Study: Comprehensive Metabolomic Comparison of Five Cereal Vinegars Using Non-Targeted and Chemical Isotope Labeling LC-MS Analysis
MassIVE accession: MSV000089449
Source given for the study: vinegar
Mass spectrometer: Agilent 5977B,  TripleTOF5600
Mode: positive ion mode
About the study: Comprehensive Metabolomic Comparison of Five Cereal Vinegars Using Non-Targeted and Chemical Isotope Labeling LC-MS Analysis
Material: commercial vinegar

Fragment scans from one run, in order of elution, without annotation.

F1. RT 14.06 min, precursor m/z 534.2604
- > 50 %: 70.0672 / 120.0782 / 245.1125 / 263.1465 / 353.1831 / 354.1877 / 470.2312 / 516.2032 / 516.2426 / 534.2545
- 15–50 %: 225.1285 / 263.1314 / 357.1006 / 402.1789

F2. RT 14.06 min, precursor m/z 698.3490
- > 50 %: 698.3456
- 15–50 %: 215.1360 / 217.1315 / 226.1174 / 245.1192
- ≤ 15 %: 169.1311 / 233.1245 / 343.1930 / 408.2597 / 459.2655 / 484.2322 / 490.2582 / 583.3085 / 680.3544

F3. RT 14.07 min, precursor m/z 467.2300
- > 50 %: 70.0675 / 120.0800 / 241.1483 / 263.1472 / 467.2262
- 15–50 %: 232.0273 / 245.0936 / 277.0912 / 421.1836 / 449.1413
- ≤ 15 %: 86.1014 / 144.0999 / 196.0939 / 263.1314

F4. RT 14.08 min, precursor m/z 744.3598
- > 50 %: 744.3600
- 15–50 %: 245.1133 / 353.1740 / 369.1668 / 482.2479
- ≤ 15 %: 240.1030 / 244.1235 / 263.1407 / 339.1077 / 368.1669 / 430.1891 / 500.2455 / 501.3015 / 726.2729

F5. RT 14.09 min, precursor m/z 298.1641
- > 50 %: 249.9909 / 266.0171 / 282.0475 / 298.1606
- 15–50 %: 179.0792 / 191.0029 / 202.1174 / 208.0333 / 210.0097 / 212.1143 / 224.0117 / 226.1151 / 248.9907
- ≤ 15 %: 86.0950

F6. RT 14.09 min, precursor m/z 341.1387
- > 50 %: 137.0582 / 152.0628 / 153.0727 / 163.0758 / 165.0687 / 191.0732
- 15–50 %: 120.0565 / 189.0236 / 205.0822 / 215.0243 / 226.0875 / 228.0961 / 235.0876 / 341.1377

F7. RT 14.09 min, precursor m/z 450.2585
- > 50 %: 144.1035
- 15–50 %: 120.0863 / 166.0770 / 257.1949
- ≤ 15 %: 69.0712 / 86.0995 / 128.0660 / 157.0987 / 202.0602 / 204.0703 / 219.1047 / 257.1613 / 257.1817 / 390.1427

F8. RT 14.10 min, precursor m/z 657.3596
- > 50 %: 657.3595
- 15–50 %: 159.0898 / 245.1126 / 413.2475
- ≤ 15 %: 170.0611 / 215.1410 / 237.0869 / 245.0906 / 312.1709 / 431.1724 / 432.1788 / 473.1333 / 522.2290 / 639.2278

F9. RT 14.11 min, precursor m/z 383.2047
- > 50 %: 383.2007
- 15–50 %: 295.1439
- ≤ 15 %: 71.0509 / 120.0844 / 131.0916 / 168.0873 / 184.0968 / 197.0644 / 206.0802 / 225.0712 / 226.0854 / 251.1130 / 289.1846 / 365.2010

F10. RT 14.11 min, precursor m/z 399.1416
- > 50 %: 399.1412
- 15–50 %: 145.0193 / 177.0426 / 381.1815
- ≤ 15 %: 70.0670 / 86.1016 / 111.0531 / 159.0199 / 199.0714 / 231.0427 / 239.1198 / 240.1487 / 265.0629 / 324.1526

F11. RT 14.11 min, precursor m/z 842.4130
- > 50 %: 470.2273 / 471.2251 / 842.4104
- 15–50 %: 226.1172 / 227.1204 / 244.1323 / 245.1159 / 598.3060
- ≤ 15 %: 246.1194 / 373.1885 / 454.2031 / 470.2668 / 597.3051 / 825.4150

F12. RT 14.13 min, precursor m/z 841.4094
- > 50 %: 470.2202 / 841.3986
- 15–50 %: 226.1163 / 244.1277 / 245.1119 / 597.2981
- ≤ 15 %: 227.1025 / 373.1814 / 453.1987 / 469.2415 / 486.2676 / 597.2646 / 617.2711 / 617.2899

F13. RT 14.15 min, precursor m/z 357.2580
- > 50 %: 70.0667 / 244.1713
- 15–50 %: 86.0993 / 133.0506 / 146.1172 / 171.0871 / 184.1554 / 191.0302 / 243.1756 / 311.1388 / 357.2612
- ≤ 15 %: 87.0423 / 213.1040 / 339.1660

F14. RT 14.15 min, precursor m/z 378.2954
- > 50 %: 91.0552 / 168.0744 / 173.0886 / 211.1329 / 225.0488 / 229.0669 / 251.1319 / 303.1447 / 307.1729 / 332.1309 / 350.2027
- 15–50 %: 69.0728 / 121.1063 / 125.0911

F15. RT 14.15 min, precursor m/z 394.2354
- > 50 %: 235.1352
- 15–50 %: 96.0447 / 120.0672 / 140.1112 / 175.0797 / 183.1166 / 235.0897 / 259.1135 / 269.1636 / 336.1177 / 376.1448
- ≤ 15 %: 152.0636 / 202.0140 / 358.2625

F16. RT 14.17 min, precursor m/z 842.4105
- > 50 %: 842.4210
- 15–50 %: 244.1316 / 245.1254 / 470.2260 / 471.2280
- ≤ 15 %: 147.0762 / 226.1203 / 227.1044 / 453.1891 / 470.2655 / 598.2762 / 598.3030 / 617.2894 / 618.3006

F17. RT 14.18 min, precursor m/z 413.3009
- > 50 %: 377.2839 / 395.2957 / 413.3025
- 15–50 %: 218.0576 / 360.2548 / 383.1113
- ≤ 15 %: 133.0653 / 163.0751 / 201.0914 / 254.1624 / 260.1675 / 261.1942 / 289.1790 / 342.2396

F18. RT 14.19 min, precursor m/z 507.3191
- > 50 %: 212.1442
- 15–50 %: 229.1691 / 279.0930
- ≤ 15 %: 144.0799 / 167.0787 / 168.0850 / 170.0964 / 200.1426 / 201.1437 / 228.1328 / 229.1363 / 313.2197 / 314.2278 / 342.2252

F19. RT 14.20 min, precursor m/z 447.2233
- > 50 %: 86.0980 / 120.0821 / 166.0901 / 254.1479
- 15–50 %: 149.0237 / 177.1064 / 279.1785 / 282.1447
- ≤ 15 %: 69.0714 / 223.1054 / 341.0086 / 355.1444 / 429.0922 / 429.1937

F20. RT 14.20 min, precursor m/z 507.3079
- > 50 %: 212.1415
- 15–50 %: 200.1426 / 228.1350 / 229.1715 / 279.0945 / 313.2201 / 314.2263
- ≤ 15 %: 86.0972 / 120.0856 / 143.1178 / 144.0798 / 167.0688 / 171.1123 / 229.1373

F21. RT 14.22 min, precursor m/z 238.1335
- > 50 %: 238.1342
- 15–50 %: 154.0632 / 180.0840 / 181.0750 / 182.0840 / 197.1102
- ≤ 15 %: 128.0545 / 129.0719 / 152.0659 / 170.0940 / 206.0838 / 208.0831 / 221.0977 / 222.1013

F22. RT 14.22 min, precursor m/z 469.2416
- > 50 %: 70.0667 / 120.0834 / 147.0780 / 183.1477 / 209.0949 / 211.1424 / 244.1216 / 469.2451
- 15–50 %: 148.0986 / 182.1232 / 209.0803 / 241.1000 / 322.1406 / 453.2147

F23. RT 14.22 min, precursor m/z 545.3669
- > 50 %: 212.1391 / 229.1709
- 15–50 %: 144.0826 / 169.0901 / 200.1411
- ≤ 15 %: 70.0690 / 156.0821 / 177.0464 / 188.0809 / 188.0943 / 249.1022 / 288.0830 / 325.0337 / 383.1396

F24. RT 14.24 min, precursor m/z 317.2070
- > 50 %: 86.0977 / 158.1157
- 15–50 %: 69.0714 / 132.1006
- ≤ 15 %: 102.0531 / 112.1181 / 156.0843 / 169.0689 / 174.1271 / 186.1126 / 200.1070 / 271.1709 / 281.1297

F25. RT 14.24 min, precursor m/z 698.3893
- > 50 %: 567.3051 / 698.3926
- 15–50 %: 309.0991 / 453.2155 / 454.1946 / 454.2202 / 538.3150 / 539.2846 / 539.3215 / 555.3348 / 583.3048 / 601.2894 / 680.2693 / 680.3307

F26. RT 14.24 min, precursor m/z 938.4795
- > 50 %: 695.3555 / 938.4807
- 15–50 %: 539.2966 / 567.3002
- ≤ 15 %: 339.2052 / 340.2130 / 372.1976 / 426.2216 / 454.2073 / 487.2643 / 538.3038 / 566.3007 / 694.3425 / 694.3734

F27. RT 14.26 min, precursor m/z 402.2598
- > 50 %: 86.0982 / 144.1035
- 15–50 %: 72.0840 / 176.0805 / 231.1697 / 243.1684 / 284.1405 / 384.2985
- ≤ 15 %: 172.0903 / 186.1079 / 186.1541 / 194.1028 / 211.1534 / 213.1586

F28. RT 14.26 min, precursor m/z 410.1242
- > 50 %: 244.0962
- ≤ 15 %: 121.0269 / 149.0221 / 158.0975 / 172.0745 / 172.1174 / 188.0691 / 188.1049 / 190.0746 / 201.0768 / 215.0910 / 216.1010 / 338.2103 / 410.1182

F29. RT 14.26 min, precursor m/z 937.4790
- > 50 %: 694.3486 / 937.4865
- 15–50 %: 339.1977 / 486.2783 / 538.3007 / 566.2966
- ≤ 15 %: 183.1471 / 244.1256 / 372.1810 / 453.2067 / 582.3184 / 583.3484 / 694.3906 / 919.4364

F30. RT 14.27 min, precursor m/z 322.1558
- > 50 %: 236.1188 / 322.1546
- 15–50 %: 168.0786
- ≤ 15 %: 115.0534 / 141.0749 / 143.0612 / 154.0699 / 167.0758 / 193.0763 / 195.0948 / 220.0895 / 230.0826 / 235.1145 / 276.1933
